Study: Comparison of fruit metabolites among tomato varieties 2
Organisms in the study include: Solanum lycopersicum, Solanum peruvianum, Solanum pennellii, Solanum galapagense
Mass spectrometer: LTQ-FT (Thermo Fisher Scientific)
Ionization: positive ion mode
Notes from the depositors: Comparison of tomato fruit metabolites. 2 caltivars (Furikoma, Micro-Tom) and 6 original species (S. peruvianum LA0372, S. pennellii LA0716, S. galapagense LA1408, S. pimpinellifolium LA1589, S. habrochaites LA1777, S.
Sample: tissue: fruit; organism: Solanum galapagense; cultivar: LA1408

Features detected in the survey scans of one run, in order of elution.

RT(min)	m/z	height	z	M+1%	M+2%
15.29	458.159	2.0e5	1	19	-
15.32	394.164	2.9e5	1	16	-
15.38	235.180	2.8e5	1	12	-
15.38	810.413	2.2e5	-	-	-
15.46	309.191	8.4e4	-	-	-
15.49	235.181	2.6e5	1	15	-
15.49	488.169	2.0e5	1	21	-
15.55	373.076	8.8e4	1	20	-
15.55	513.207	8.5e4	-	-	-
15.58	595.222	1.0e5	-	-	-
15.58	176.160	8.7e4	-	-	-
15.67	380.032	9.9e4	-	-	-
15.80	660.170	1.4e5	1	27	-
15.89	905.254	1.6e5	1	42	-
15.92	293.149	5.2e5	1	5	-
15.97	235.180	2.7e5	-	-	-
15.97	193.133	1.1e5	-	-	-
16.06	376.038	3.3e5	-	-	-
16.06	575.254	1.1e5	1	22	-
16.17	517.155	1.0e5	1	20	-
16.20	235.181	2.6e5	1	17	-
16.38	246.123	1.1e5	-	-	-
16.44	205.097	6.1e5	-	-	-
16.44	246.124	2.9e5	-	-	-
16.44	323.160	1.4e5	-	-	-
16.44	977.304	1.4e5	-	-	-
16.47	773.212	1.7e6	1	32	9
16.47	235.180	3.0e5	1	14	-
16.47	649.297	1.1e5	-	-	-
16.50	445.207	2.0e5	1	21	-
16.53	376.038	3.5e5	-	-	-
16.53	378.035	3.3e5	-	-	-
16.53	264.147	1.8e5	-	-	-
16.56	407.158	1.7e5	-	-	-
16.59	407.159	1.9e5	-	-	-
16.62	265.154	1.3e6	1	14	-
16.67	293.149	2.9e5	1	16	-
16.67	433.170	1.6e5	-	-	-
16.67	450.197	1.1e5	1	17	-
16.70	265.155	2.9e5	-	-	-
16.76	380.031	1.0e5	-	-	-
16.84	177.167	1.1e6	2	27	-
16.84	348.232	2.2e5	-	-	-
16.86	353.327	7.5e5	1	24	-
16.89	177.167	6.6e5	-	-	-
16.91	355.342	1.9e5	-	-	-
16.93	178.175	2.7e5	2	22	-
16.96	411.113	1.0e5	-	-	-
17.07	597.180	3.9e5	1	29	-
17.15	556.148	1.6e5	-	-	-
17.15	380.032	9.3e4	-	-	-
17.22	757.219	2.3e5	-	-	-
17.22	457.229	1.7e5	-	-	-
17.25	413.202	6.6e5	1	19	-
17.25	376.038	3.5e5	-	-	-
17.25	378.035	3.4e5	1	14	30
17.25	430.229	2.7e5	1	15	-
17.25	413.197	9.1e4	-	-	-
17.25	251.149	8.5e4	-	-	-
17.32	235.180	3.3e5	1	12	-
17.32	661.256	1.9e5	-	-	-
17.32	411.113	8.1e4	-	-	-
17.36	343.102	2.0e5	-	-	-
17.45	202.134	6.7e5	1	12	-
17.45	161.107	5.6e5	1	10	-
17.45	761.247	8.4e4	-	-	-
17.47	487.207	4.4e5	1	23	-
17.50	202.134	4.2e5	1	18	-
17.50	344.134	1.3e5	-	-	-
17.52	327.107	1.5e5	-	-	-
17.58	651.213	9.3e4	-	-	-
17.61	406.164	2.6e5	-	-	-
17.71	772.450	6.0e5	1	38	-
17.71	614.803	6.0e5	2	63	-
17.71	406.165	3.4e5	1	14	-
17.71	1228.604	3.0e5	1	70	-
17.74	307.166	2.5e5	-	-	-
17.77	457.229	2.4e5	-	-	-
17.82	355.102	7.8e6	1	15	1
17.85	355.106	5.5e5	1	5	16
17.85	355.096	5.2e5	-	-	-
17.85	726.226	1.4e5	1	29	12
17.85	709.199	1.3e5	1	36	-
17.85	355.109	1.3e5	1	22	67
17.85	372.130	1.2e5	1	15	-
17.85	356.110	8.9e4	-	-	-
17.85	1063.298	8.8e4	1	45	-
17.87	356.103	2.3e5	1	31	-
17.96	579.156	9.8e4	-	-	-
17.96	335.132	9.0e4	-	-	-
17.96	470.203	8.1e4	-	-	-
18.01	355.103	6.5e5	-	-	-
18.01	378.035	3.6e5	-	-	-
18.01	335.134	3.0e5	-	-	-
18.01	353.144	2.8e5	1	13	-
18.04	380.033	1.0e5	-	-	-
18.13	653.208	1.8e5	-	-	-
18.16	716.834	1.2e5	2	62	-
18.16	976.513	1.0e5	1	43	-
18.20	810.918	1.6e5	-	-	-
18.23	376.038	3.7e5	-	-	-
18.23	609.282	3.5e5	1	34	6
18.26	235.181	2.9e5	1	15	-
18.26	383.192	2.3e5	-	-	-
18.26	812.445	1.4e5	-	-	-
18.30	1138.569	1.3e5	-	-	-
18.34	235.181	3.3e5	1	14	-
18.34	810.416	1.8e5	-	-	-
18.37	378.035	3.5e5	-	-	-
18.40	716.839	9.8e4	-	-	-
18.44	814.466	1.6e6	1	48	3
18.44	635.811	1.3e6	2	65	-
18.44	1271.630	9.3e5	-	-	-
18.44	767.876	6.5e5	-	-	-
18.44	529.252	5.3e5	-	-	-
18.44	235.181	3.4e5	-	-	-
18.44	609.287	3.2e5	1	27	-
18.44	810.425	1.5e5	-	-	-
18.44	554.784	1.1e5	2	36	-
18.51	623.810	1.4e6	2	58	-
18.51	790.463	1.2e6	1	45	-
18.51	628.409	1.7e5	-	-	-
18.54	623.797	1.2e5	-	-	-
18.54	801.361	8.2e4	1	19	-
18.58	355.103	3.7e5	1	12	-
18.64	713.230	3.1e5	-	-	-
18.64	387.201	1.2e5	-	-	-
18.64	743.241	1.1e5	-	-	-
18.68	235.180	3.0e5	-	-	-
18.77	376.039	3.5e5	1	15	-
18.77	716.834	1.4e5	1	26	-
18.77	976.512	1.1e5	1	53	-
18.83	609.281	3.5e5	1	33	-
18.83	380.033	1.0e5	-	-	-
18.90	810.920	1.7e5	-	-	-
18.96	295.175	9.3e4	-	-	-
19.01	695.367	5.2e6	1	37	8
19.01	695.352	6.6e5	1	40	6
19.01	348.689	2.0e5	-	-	-
19.06	743.206	2.8e6	1	35	9
19.06	1270.620	3.0e5	1	58	15
19.09	635.810	6.2e5	2	62	-
19.09	814.465	5.7e5	1	49	11
19.16	716.836	1.0e6	2	74	-
19.16	976.516	9.8e5	1	47	13
19.16	1432.682	4.9e5	1	90	-
19.16	1432.595	9.2e4	1	71	-
19.19	235.181	3.4e5	1	15	-
19.22	376.039	3.4e5	1	13	106
19.22	610.287	9.6e4	-	-	-
19.32	634.803	1.3e6	2	68	-
19.32	812.449	1.3e6	1	42	-
19.32	1268.610	9.7e5	1	90	-
19.32	1279.123	4.7e5	2	80	-
19.32	852.749	4.3e5	-	-	-
19.32	1268.540	2.0e5	-	-	-
19.32	394.098	1.5e5	-	-	-
19.35	644.815	2.0e6	2	63	-
19.35	832.478	1.2e6	1	40	-
19.35	1288.640	1.1e6	1	86	-
19.35	853.418	5.0e5	3	114	-
19.35	563.790	2.0e5	-	-	-
19.35	142.098	1.2e5	-	-	-
19.38	650.819	3.0e5	-	-	-
19.41	235.181	3.6e5	-	-	-
19.45	814.441	2.8e5	-	-	-
19.45	554.783	2.6e5	2	62	-
19.45	636.298	1.9e5	-	-	-
19.47	636.815	7.0e5	-	-	-
19.47	1271.237	5.5e5	-	-	-
19.47	816.473	3.1e5	-	-	-
19.47	1271.187	1.7e5	2	97	-
19.47	539.616	1.4e5	-	-	-
19.47	269.809	1.1e5	-	-	-
19.47	269.812	1.0e5	-	-	-
19.50	1270.621	1.6e7	1	94	23
19.50	1271.129	7.5e6	2	202	-
19.50	1270.967	1.1e6	3	122	-
19.50	847.417	1.1e6	3	141	-
19.50	1270.882	8.0e5	2	112	-
19.50	1273.639	7.7e5	-	-	-
19.50	1271.668	4.9e5	-	-	-
19.50	1271.447	4.4e5	-	-	-
19.50	1270.842	3.0e5	1	63	-
19.50	1271.973	2.7e5	-	-	-
19.50	1272.299	1.5e5	-	-	-
19.50	359.748	1.5e5	-	-	-
19.50	814.490	1.1e5	-	-	-
19.50	636.286	8.5e4	-	-	-
19.53	457.158	3.2e5	-	-	-
19.53	359.741	1.0e5	-	-	-
19.53	832.361	9.5e4	-	-	-
19.56	814.466	2.6e6	1	43	-
19.56	636.313	1.8e6	1	11	-
19.56	652.411	3.1e5	1	30	-
19.56	554.785	2.3e5	2	72	-
19.56	142.098	1.6e5	-	-	-
19.59	814.422	1.2e5	-	-	-
19.59	569.790	1.2e5	-	-	-
19.59	815.443	9.8e4	1	69	-
